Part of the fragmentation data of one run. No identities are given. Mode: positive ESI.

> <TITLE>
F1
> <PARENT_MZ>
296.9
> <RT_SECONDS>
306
mz | Abundance
----- | -----
161.0 | 2
167.0 | 2
213.9 | 100
215.0 | 3
228.0 | 4
228.9 | 9
230.0 | 8
250.1 | 12
251.0 | 2
252.1 | 10
253.0 | 4
254.9 | 1
261.2 | 2
266.3 | 14
268.0 | 18
268.9 | 11
278.1 | 50
279.1 | 13
280.0 | 1
285.9 | 4
287.1 | 1
//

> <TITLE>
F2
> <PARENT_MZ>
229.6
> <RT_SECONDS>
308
mz | Abundance
----- | -----
69.8 | 2
95.0 | 1
97.1 | 1
98.9 | 1
105.0 | 3
107.9 | 5
110.1 | 2
115.0 | 3
115.9 | 2
128.1 | 1
129.0 | 2
130.0 | 2
133.0 | 1
142.8 | 5
151.0 | 14
152.0 | 3
155.0 | 4
158.8 | 10
160.9 | 42
173.1 | 3
175.0 | 8
176.0 | 30
181.0 | 12
183.0 | 3
184.0 | 2
185.0 | 2
186.0 | 17
187.0 | 2
187.9 | 6
193.1 | 20
194.1 | 69
201.0 | 2
210.1 | 31
211.1 | 77
212.1 | 100
213.0 | 9
//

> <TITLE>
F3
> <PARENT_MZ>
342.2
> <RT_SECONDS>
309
mz | Abundance
----- | -----
136.1 | 3
161.0 | 4
162.1 | 3
205.1 | 8
213.1 | 6
214.1 | 4
217.0 | 5
229.1 | 10
230.0 | 10
241.2 | 3
257.2 | 10
271.1 | 4
272.9 | 100
274.0 | 34
275.0 | 11
281.1 | 7
283.4 | 3
285.1 | 17
290.9 | 5
295.0 | 18
296.3 | 4
297.1 | 9
298.9 | 7
304.5 | 3
306.4 | 18
311.1 | 16
312.0 | 5
312.9 | 13
314.0 | 3
315.1 | 6
323.1 | 51
324.2 | 75
325.0 | 59
326.1 | 16
327.1 | 8
332.8 | 5
//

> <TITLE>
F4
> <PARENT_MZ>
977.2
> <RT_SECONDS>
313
mz | Abundance
----- | -----
680.5 | 4
702.9 | 7
703.6 | 8
771.5 | 8
772.1 | 13
772.8 | 11
832.9 | 4
839.4 | 76
840.0 | 31
840.8 | 25
862.8 | 9
903.6 | 2
906.6 | 6
907.6 | 67
908.9 | 42
909.8 | 20
911.8 | 16
912.8 | 4
917.8 | 4
919.5 | 5
927.9 | 4
929.7 | 100
930.5 | 16
931.0 | 8
934.6 | 8
941.2 | 6
942.0 | 23
943.4 | 7
944.1 | 4
944.7 | 10
949.4 | 9
952.5 | 4
957.6 | 23
958.3 | 24
959.0 | 11
960.3 | 5
//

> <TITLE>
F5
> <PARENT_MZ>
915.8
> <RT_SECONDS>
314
mz | Abundance
----- | -----
641.7 | 6
642.8 | 12
710.9 | 25
736.9 | 7
766.5 | 4
777.9 | 85
778.7 | 100
779.9 | 12
786.6 | 8
823.7 | 7
832.2 | 7
845.8 | 67
846.8 | 94
847.8 | 50
848.7 | 6
860.4 | 6
865.8 | 13
867.5 | 15
868.1 | 27
868.8 | 64
870.0 | 7
870.8 | 6
871.4 | 6
872.0 | 18
880.6 | 12
881.2 | 28
881.9 | 18
882.5 | 15
888.1 | 10
891.7 | 19
892.4 | 21
893.3 | 16
896.8 | 35
897.5 | 10
898.8 | 6
901.4 | 5
//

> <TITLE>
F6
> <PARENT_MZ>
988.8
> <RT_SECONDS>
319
mz | Abundance
----- | -----
704.9 | 5
716.6 | 6
782.9 | 8
783.9 | 3
838.6 | 5
849.9 | 6
850.8 | 76
851.5 | 24
852.1 | 25
852.8 | 5
886.0 | 6
895.7 | 8
918.7 | 51
919.6 | 54
920.6 | 44
921.2 | 9
922.0 | 6
923.6 | 5
925.2 | 6
938.9 | 5
941.0 | 83
941.9 | 100
943.0 | 5
947.0 | 6
948.8 | 7
951.5 | 5
952.9 | 8
953.7 | 38
954.9 | 29
955.5 | 12
964.0 | 20
965.0 | 33
966.7 | 7
968.8 | 5
969.7 | 27
971.1 | 12
//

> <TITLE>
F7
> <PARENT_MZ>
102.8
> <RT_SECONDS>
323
mz | Abundance
----- | -----
55.7 | 1
56.9 | 2
59.9 | 4
73.9 | 5
81.3 | 21
81.9 | 3
83.8 | 11
84.8 | 10
85.9 | 1
90.3 | 100
90.9 | 6
91.4 | 2
99.2 | 7
//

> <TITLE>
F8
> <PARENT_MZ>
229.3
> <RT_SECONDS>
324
mz | Abundance
----- | -----
94.9 | 2
96.8 | 3
109.0 | 3
110.9 | 1
112.9 | 1
116.0 | 1
118.9 | 1
127.0 | 1
128.9 | 2
133.1 | 1
135.0 | 1
143.0 | 2
147.0 | 1
151.0 | 6
155.0 | 3
159.0 | 3
160.8 | 14
169.0 | 1
175.0 | 34
176.0 | 6
181.0 | 4
186.1 | 3
188.1 | 1
193.1 | 76
194.0 | 15
210.1 | 54
211.0 | 100
212.0 | 23
213.1 | 1
//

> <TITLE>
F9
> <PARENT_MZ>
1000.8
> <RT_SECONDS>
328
mz | Abundance
----- | -----
726.7 | 24
728.0 | 24
795.8 | 7
820.4 | 6
862.6 | 51
863.1 | 12
863.9 | 38
864.8 | 8
885.8 | 7
901.2 | 6
907.9 | 8
914.6 | 15
918.3 | 10
923.7 | 6
930.8 | 58
931.7 | 45
932.7 | 62
933.9 | 17
935.6 | 12
936.8 | 7
952.2 | 8
952.9 | 100
953.6 | 54
954.2 | 15
955.0 | 32
956.2 | 9
958.8 | 10
964.8 | 18
965.5 | 32
967.4 | 20
973.9 | 13
976.5 | 20
977.3 | 6
981.0 | 26
981.9 | 23
982.6 | 11
//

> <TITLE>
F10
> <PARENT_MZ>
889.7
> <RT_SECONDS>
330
mz | Abundance
----- | -----
454.7 | 3
616.7 | 5
683.8 | 9
751.6 | 64
752.1 | 50
752.7 | 60
800.9 | 7
807.6 | 9
814.6 | 6
819.9 | 61
820.8 | 100
821.9 | 47
822.5 | 3
824.9 | 3
830.0 | 9
836.4 | 3
837.4 | 6
839.9 | 17
841.8 | 30
842.3 | 24
843.0 | 71
846.0 | 8
854.7 | 13
855.4 | 8
856.3 | 19
859.0 | 12
860.6 | 7
861.7 | 6
864.8 | 3
865.3 | 23
866.1 | 21
867.0 | 13
868.5 | 3
870.7 | 35
871.3 | 11
871.8 | 8
//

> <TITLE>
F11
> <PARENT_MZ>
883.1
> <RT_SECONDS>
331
mz | Abundance
----- | -----
610.8 | 8
745.8 | 48
746.8 | 36
781.8 | 7
796.5 | 2
798.0 | 5
813.9 | 63
814.8 | 44
815.9 | 33
818.7 | 19
824.0 | 5
828.4 | 11
831.5 | 3
832.7 | 28
833.3 | 5
835.8 | 100
836.8 | 35
839.8 | 2
840.4 | 6
847.4 | 9
848.3 | 41
849.2 | 18
849.9 | 7
850.9 | 2
852.1 | 8
854.8 | 2
858.7 | 15
860.0 | 14
861.0 | 5
863.7 | 22
864.8 | 14
865.4 | 2
//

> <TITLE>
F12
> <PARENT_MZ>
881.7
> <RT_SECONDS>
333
mz | Abundance
----- | -----
596.2 | 3
609.0 | 12
701.8 | 3
744.0 | 70
744.9 | 97
745.9 | 6
792.4 | 3
796.0 | 5
806.5 | 3
811.9 | 9
812.7 | 80
813.4 | 28
814.0 | 6
814.7 | 17
816.4 | 6
817.0 | 5
821.5 | 7
826.0 | 6
832.4 | 8
833.9 | 58
834.8 | 100
835.9 | 10
837.2 | 7
838.0 | 24
846.3 | 23
847.1 | 12
847.9 | 38
848.7 | 21
852.4 | 3
857.4 | 11
857.9 | 6
859.3 | 14
862.1 | 22
862.8 | 38
863.5 | 7
864.2 | 6
//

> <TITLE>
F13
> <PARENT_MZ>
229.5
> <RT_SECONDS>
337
mz | Abundance
----- | -----
94.9 | 3
97.0 | 4
98.9 | 2
104.9 | 2
108.0 | 3
109.0 | 2
111.0 | 1
115.0 | 2
119.0 | 1
127.0 | 1
129.0 | 2
133.0 | 1
135.1 | 1
142.7 | 3
147.2 | 2
150.9 | 8
151.9 | 1
155.1 | 3
158.8 | 5
160.9 | 23
169.1 | 2
173.0 | 2
175.1 | 30
176.0 | 15
181.0 | 4
183.1 | 2
186.1 | 3
188.0 | 3
193.1 | 61
194.1 | 40
201.0 | 2
210.1 | 69
211.1 | 100
212.1 | 43
213.0 | 1
//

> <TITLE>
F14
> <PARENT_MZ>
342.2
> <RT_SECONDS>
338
mz | Abundance
----- | -----
161.1 | 3
191.1 | 3
205.1 | 9
213.0 | 5
214.1 | 3
217.1 | 9
226.1 | 3
229.2 | 6
229.9 | 5
243.1 | 4
257.2 | 8
269.1 | 3
273.0 | 100
273.9 | 26
274.9 | 14
281.1 | 4
285.1 | 13
289.0 | 4
293.0 | 5
295.0 | 24
296.4 | 8
297.0 | 7
298.1 | 4
299.2 | 7
300.9 | 5
306.3 | 13
311.2 | 9
313.0 | 15
315.1 | 5
323.1 | 47
324.2 | 61
325.0 | 60
326.1 | 15
327.0 | 12
332.0 | 4
333.0 | 5
//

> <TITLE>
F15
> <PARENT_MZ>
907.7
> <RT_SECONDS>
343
mz | Abundance
----- | -----
429.0 | 2
431.1 | 2
566.7 | 2
634.8 | 34
702.8 | 30
770.3 | 86
770.8 | 100
771.6 | 4
812.9 | 2
824.9 | 2
837.8 | 24
838.6 | 81
839.7 | 10
847.0 | 2
859.8 | 18
860.8 | 20
861.9 | 9
862.4 | 2
865.1 | 2
872.5 | 10
873.7 | 12
874.4 | 6
875.5 | 2
879.0 | 1
883.5 | 5
884.6 | 4
888.0 | 13
888.6 | 11
889.9 | 6
//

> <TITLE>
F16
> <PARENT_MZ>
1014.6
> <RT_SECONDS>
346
mz | Abundance
----- | -----
833.5 | 7
848.5 | 5
899.7 | 10
925.0 | 13
927.2 | 5
937.5 | 5
944.9 | 42
946.3 | 54
947.7 | 16
953.6 | 12
957.8 | 29
963.5 | 19
967.0 | 16
968.8 | 17
972.5 | 7
973.4 | 5
978.1 | 26
979.3 | 54
979.8 | 5
980.5 | 100
982.2 | 14
982.9 | 13
988.0 | 14
990.5 | 36
991.1 | 5
994.2 | 5
995.5 | 5
996.3 | 55
997.2 | 5
//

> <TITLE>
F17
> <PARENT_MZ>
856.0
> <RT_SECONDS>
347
mz | Abundance
----- | -----
582.8 | 14
650.6 | 11
702.5 | 1
716.7 | 2
718.6 | 100
719.7 | 4
748.3 | 3
762.3 | 2
764.6 | 1
770.8 | 4
784.1 | 2
786.7 | 55
787.9 | 10
788.9 | 8
791.1 | 1
792.2 | 1
798.8 | 2
805.3 | 4
808.5 | 29
809.6 | 12
810.3 | 2
817.6 | 2
821.0 | 4
822.0 | 8
828.0 | 5
828.8 | 2
832.5 | 1
836.9 | 16
837.9 | 10
//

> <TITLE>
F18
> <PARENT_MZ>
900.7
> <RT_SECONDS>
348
mz | Abundance
----- | -----
609.3 | 2
626.9 | 11
627.8 | 8
695.8 | 2
724.2 | 5
741.5 | 3
762.7 | 98
763.7 | 92
764.3 | 6
791.0 | 4
792.9 | 5
825.0 | 2
830.7 | 60
831.7 | 100
832.8 | 34
833.9 | 8
834.9 | 6
841.8 | 3
850.5 | 10
851.7 | 6
852.9 | 47
853.7 | 65
854.7 | 16
857.9 | 5
864.5 | 2
865.1 | 15
865.8 | 13
866.4 | 12
867.1 | 12
867.6 | 10
869.0 | 4
873.0 | 13
876.8 | 28
878.0 | 2
881.1 | 22
882.0 | 14
//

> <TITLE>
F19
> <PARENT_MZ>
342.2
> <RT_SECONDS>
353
mz | Abundance
----- | -----
161.0 | 1
167.2 | 1
173.0 | 1
189.0 | 3
195.1 | 2
205.1 | 3
215.1 | 1
217.1 | 4
229.9 | 6
257.1 | 7
269.2 | 2
271.1 | 2
272.9 | 87
274.0 | 32
274.9 | 15
281.0 | 2
285.1 | 15
288.8 | 3
290.9 | 3
295.0 | 27
296.2 | 2
297.1 | 6
298.8 | 2
299.3 | 3
304.3 | 1
306.4 | 10
311.2 | 9
312.5 | 1
313.0 | 13
313.9 | 2
323.1 | 49
324.0 | 29
324.9 | 100
326.1 | 11
327.0 | 13
333.0 | 2
//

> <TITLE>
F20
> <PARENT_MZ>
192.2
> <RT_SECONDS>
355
mz | Abundance
----- | -----
62.8 | 2
94.0 | 1
101.0 | 2
108.0 | 2
115.0 | 1
118.9 | 27
120.0 | 3
121.0 | 2
121.8 | 1
122.7 | 3
123.8 | 2
130.9 | 2
135.0 | 3
136.1 | 1
145.0 | 2
147.0 | 4
149.1 | 2
149.9 | 25
150.9 | 4
151.9 | 9
162.0 | 2
163.0 | 2
164.3 | 4
165.1 | 1
167.7 | 2
173.0 | 21
173.9 | 100
174.9 | 38
176.0 | 2
//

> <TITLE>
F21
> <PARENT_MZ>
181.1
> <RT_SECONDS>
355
mz | Abundance
----- | -----
80.9 | 5
83.0 | 2
95.1 | 8
95.9 | 2
96.9 | 3
97.9 | 10
106.9 | 3
108.9 | 4
110.0 | 4
111.0 | 5
119.9 | 27
121.0 | 9
123.0 | 15
123.9 | 7
125.0 | 19
131.9 | 4
134.0 | 14
135.0 | 19
136.0 | 5
137.0 | 7
138.0 | 7
139.0 | 16
140.0 | 3
140.9 | 2
144.9 | 22
149.2 | 2
152.0 | 16
153.1 | 22
154.1 | 3
156.9 | 9
159.0 | 5
161.9 | 36
162.9 | 100
164.1 | 5
165.2 | 2
174.8 | 3
//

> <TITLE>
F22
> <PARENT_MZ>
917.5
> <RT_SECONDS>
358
mz | Abundance
----- | -----
498.9 | 2
543.2 | 2
644.5 | 20
702.8 | 21
712.2 | 3
712.8 | 30
768.4 | 2
778.6 | 5
779.8 | 29
780.7 | 77
781.4 | 14
781.9 | 5
805.7 | 2
830.9 | 6
847.9 | 56
848.8 | 56
849.9 | 8
852.7 | 8
854.5 | 5
866.8 | 11
867.9 | 3
869.9 | 56
870.8 | 100
871.8 | 18
881.8 | 6
882.5 | 5
884.5 | 11
892.0 | 7
893.4 | 10
894.4 | 15
898.9 | 34
900.7 | 3
901.5 | 2
//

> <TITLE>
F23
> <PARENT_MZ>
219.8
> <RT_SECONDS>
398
mz | Abundance
----- | -----
71.9 | 7
89.9 | 62
100.1 | 4
102.0 | 17
116.9 | 41
118.0 | 36
119.1 | 34
120.0 | 6
121.0 | 6
129.9 | 11
131.1 | 4
132.9 | 17
134.3 | 5
135.2 | 5
144.9 | 8
147.7 | 4
149.0 | 11
151.0 | 13
151.9 | 6
157.8 | 5
159.0 | 25
161.1 | 10
173.0 | 28
175.1 | 11
176.0 | 77
177.0 | 25
177.8 | 5
189.0 | 6
198.3 | 12
201.0 | 100
202.1 | 58
203.1 | 42
205.0 | 14
207.4 | 7
210.4 | 4
211.1 | 12
//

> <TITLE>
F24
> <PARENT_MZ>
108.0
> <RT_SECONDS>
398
mz | Abundance
----- | -----
59.9 | 39
60.9 | 42
66.8 | 2
73.0 | 17
79.0 | 100
80.9 | 30
86.5 | 1
87.3 | 4
88.0 | 9
88.9 | 81
90.0 | 5
91.0 | 10
92.0 | 6
92.9 | 76
95.4 | 20
96.6 | 11
104.6 | 11
//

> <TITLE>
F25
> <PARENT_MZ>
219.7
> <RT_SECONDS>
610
mz | Abundance
----- | -----
90.0 | 51
95.1 | 6
101.9 | 31
116.8 | 41
119.0 | 52
120.1 | 8
129.9 | 12
132.8 | 20
134.8 | 6
144.9 | 9
148.0 | 13
150.9 | 59
156.0 | 6
158.9 | 16
160.1 | 8
161.0 | 17
173.0 | 17
174.0 | 8
175.0 | 12
176.0 | 100
176.9 | 30
177.9 | 6
184.0 | 11
186.6 | 6
190.8 | 19
193.1 | 6
196.4 | 6
198.6 | 11
200.4 | 7
201.0 | 78
202.0 | 93
203.0 | 28
203.9 | 6
206.4 | 14
210.3 | 30
213.5 | 14
//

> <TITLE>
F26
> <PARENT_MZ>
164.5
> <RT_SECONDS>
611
mz | Abundance
----- | -----
81.1 | 2
95.1 | 3
102.0 | 2
105.0 | 2
106.9 | 5
107.9 | 3
109.1 | 2
117.9 | 6
119.0 | 3
119.9 | 15
120.9 | 7
121.9 | 19
122.8 | 7
123.9 | 3
132.8 | 3
133.9 | 2
134.6 | 2
136.0 | 4
137.0 | 4
140.7 | 2
141.6 | 3
142.4 | 2
142.9 | 100
143.5 | 36
144.0 | 4
145.0 | 3
145.9 | 36
146.9 | 24
147.9 | 2
150.4 | 2
151.7 | 72
152.2 | 35
152.8 | 9
154.4 | 2
155.0 | 2
155.7 | 3
//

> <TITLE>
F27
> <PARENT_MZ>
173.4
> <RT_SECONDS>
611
mz | Abundance
----- | -----
56.8 | 9
69.8 | 6
85.9 | 5
90.8 | 5
93.0 | 4
95.0 | 7
101.9 | 5
105.0 | 6
112.1 | 6
112.9 | 5
114.0 | 13
115.9 | 27
116.9 | 19
119.0 | 5
125.9 | 5
127.0 | 22
128.1 | 17
129.0 | 14
130.0 | 59
131.0 | 100
131.8 | 65
136.1 | 5
137.0 | 8
138.0 | 4
141.0 | 5
143.9 | 11
144.9 | 41
145.9 | 18
149.8 | 10
151.9 | 8
154.0 | 20
154.9 | 52
156.1 | 32
160.3 | 8
161.0 | 32
162.8 | 6
//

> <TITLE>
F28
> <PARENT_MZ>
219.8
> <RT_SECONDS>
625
mz | Abundance
----- | -----
83.0 | 5
89.8 | 93
90.9 | 8
101.8 | 22
117.0 | 74
118.0 | 16
118.9 | 63
129.1 | 6
129.9 | 5
132.9 | 36
134.9 | 11
145.0 | 4
148.1 | 4
151.0 | 54
159.0 | 18
160.0 | 7
161.0 | 17
163.3 | 8
173.0 | 12
173.9 | 7
175.1 | 6
176.0 | 100
177.0 | 24
178.0 | 8
189.0 | 6
190.9 | 14
192.1 | 4
201.0 | 94
202.0 | 72
203.1 | 20
204.0 | 5
205.1 | 9
207.8 | 6
210.0 | 14
210.8 | 9
214.3 | 9
//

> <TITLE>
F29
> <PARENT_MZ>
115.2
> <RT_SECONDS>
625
mz | Abundance
----- | -----
56.9 | 1
58.9 | 1
67.8 | 4
68.8 | 21
69.9 | 95
70.8 | 4
71.9 | 6
72.8 | 5
78.8 | 40
83.9 | 4
84.8 | 1
85.9 | 36
86.9 | 6
88.0 | 3
95.9 | 88
96.8 | 100
97.9 | 7
102.3 | 2
103.3 | 3
//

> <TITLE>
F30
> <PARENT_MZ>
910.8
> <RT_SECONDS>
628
mz | Abundance
----- | -----
558.3 | 11
698.0 | 11
763.2 | 20
764.2 | 15
787.1 | 15
804.8 | 16
825.1 | 22
827.0 | 10
828.0 | 12
836.4 | 11
837.6 | 36
840.2 | 10
841.0 | 11
842.6 | 47
843.3 | 11
848.0 | 9
850.0 | 45
862.9 | 37
864.0 | 84
865.3 | 31
867.2 | 39
875.0 | 14
876.0 | 10
879.6 | 24
880.5 | 16
883.0 | 13
887.5 | 19
888.3 | 24
890.1 | 12
891.3 | 31
892.1 | 85
892.6 | 40
893.2 | 100
894.3 | 48
894.9 | 25
911.0 | 10
//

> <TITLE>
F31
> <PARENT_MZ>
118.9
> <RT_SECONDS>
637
mz | Abundance
----- | -----
57.8 | 100
58.9 | 77
59.7 | 3
71.8 | 17
72.9 | 2
91.0 | 1
100.0 | 6
101.2 | 4
//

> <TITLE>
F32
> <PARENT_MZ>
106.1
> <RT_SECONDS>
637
mz | Abundance
----- | -----
56.8 | 5
58.9 | 12
59.9 | 100
60.8 | 20
85.6 | 6
86.8 | 79
87.9 | 75
91.8 | 30
93.8 | 29
94.4 | 48
96.9 | 12
100.7 | 10
101.9 | 9
102.8 | 8
//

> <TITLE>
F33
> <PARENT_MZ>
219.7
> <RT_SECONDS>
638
mz | Abundance
----- | -----
85.9 | 4
89.9 | 100
91.0 | 5
99.2 | 4
102.0 | 13
116.8 | 41
117.9 | 21
118.9 | 39
129.0 | 4
129.9 | 9
132.8 | 22
134.8 | 4
148.9 | 8
150.3 | 4
150.9 | 39
152.0 | 6
158.0 | 5
159.0 | 16
160.8 | 6
161.4 | 4
170.8 | 3
172.9 | 16
174.0 | 4
174.9 | 9
176.0 | 58
177.0 | 22
178.0 | 8
189.1 | 8
190.8 | 11
195.9 | 3
199.1 | 9
201.1 | 45
202.0 | 70
203.0 | 27
204.1 | 6
210.0 | 14
//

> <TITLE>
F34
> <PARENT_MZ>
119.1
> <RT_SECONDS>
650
mz | Abundance
----- | -----
57.8 | 75
58.8 | 100
59.8 | 4
71.8 | 15
72.9 | 1
73.9 | 3
99.8 | 7
100.9 | 1
//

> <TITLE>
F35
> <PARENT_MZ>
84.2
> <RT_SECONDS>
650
mz | Abundance
----- | -----
62.9 | 41
69.5 | 7
71.4 | 4
72.0 | 100
74.8 | 10
78.9 | 10
80.8 | 93
83.9 | 12
//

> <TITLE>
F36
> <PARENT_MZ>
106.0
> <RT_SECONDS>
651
mz | Abundance
----- | -----
56.9 | 3
59.0 | 12
59.9 | 100
63.0 | 3
82.9 | 18
84.9 | 11
85.5 | 6
86.9 | 62
87.9 | 54
93.3 | 19
94.6 | 40
96.2 | 23
101.0 | 6
102.5 | 4
105.9 | 24
//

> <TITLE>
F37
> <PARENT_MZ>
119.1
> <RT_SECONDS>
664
mz | Abundance
----- | -----
57.8 | 67
58.8 | 100
59.9 | 2
71.8 | 12
73.0 | 2
100.0 | 11
101.0 | 3
101.8 | 3
106.3 | 2
//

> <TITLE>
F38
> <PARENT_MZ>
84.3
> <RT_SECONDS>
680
mz | Abundance
----- | -----
56.9 | 1
62.7 | 43
63.5 | 2
71.8 | 100
72.4 | 20
74.9 | 13
75.4 | 3
80.7 | 39
81.4 | 8
83.9 | 5
//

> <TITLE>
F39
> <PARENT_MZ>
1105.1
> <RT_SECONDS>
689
mz | Abundance
----- | -----
722.5 | 6
928.8 | 5
936.2 | 7
943.9 | 6
959.9 | 12
961.2 | 13
982.2 | 5
1008.9 | 7
1015.5 | 5
1018.3 | 7
1025.8 | 6
1030.5 | 12
1037.1 | 18
1038.1 | 6
1044.0 | 6
1047.5 | 7
1054.2 | 6
1060.2 | 6
1061.2 | 26
1063.0 | 11
1070.3 | 7
1072.2 | 15
1073.2 | 42
1077.0 | 6
1079.7 | 21
1080.9 | 15
1081.8 | 100
1085.6 | 26
1086.6 | 6
1087.2 | 6
1090.0 | 7
1093.6 | 13
//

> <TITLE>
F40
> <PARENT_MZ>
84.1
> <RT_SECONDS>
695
mz | Abundance
----- | -----
54.9 | 18
55.9 | 7
62.8 | 12
71.7 | 100
72.4 | 16
74.9 | 12
79.0 | 2
80.9 | 21
83.8 | 11
//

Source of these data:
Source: Streptomyces coelicolor
MS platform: LTQ FT
Preparation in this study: nanoDESI-MS directly from colonies on agar; polar and non-polar extraction solvents; LTQ FT instrument.
Strain: M145
Treatment: HYM signaling metabolite
Time: day 1
Material: colony on agar
Title: Streptomyces coelicolor vs. bacterial signaling molecules
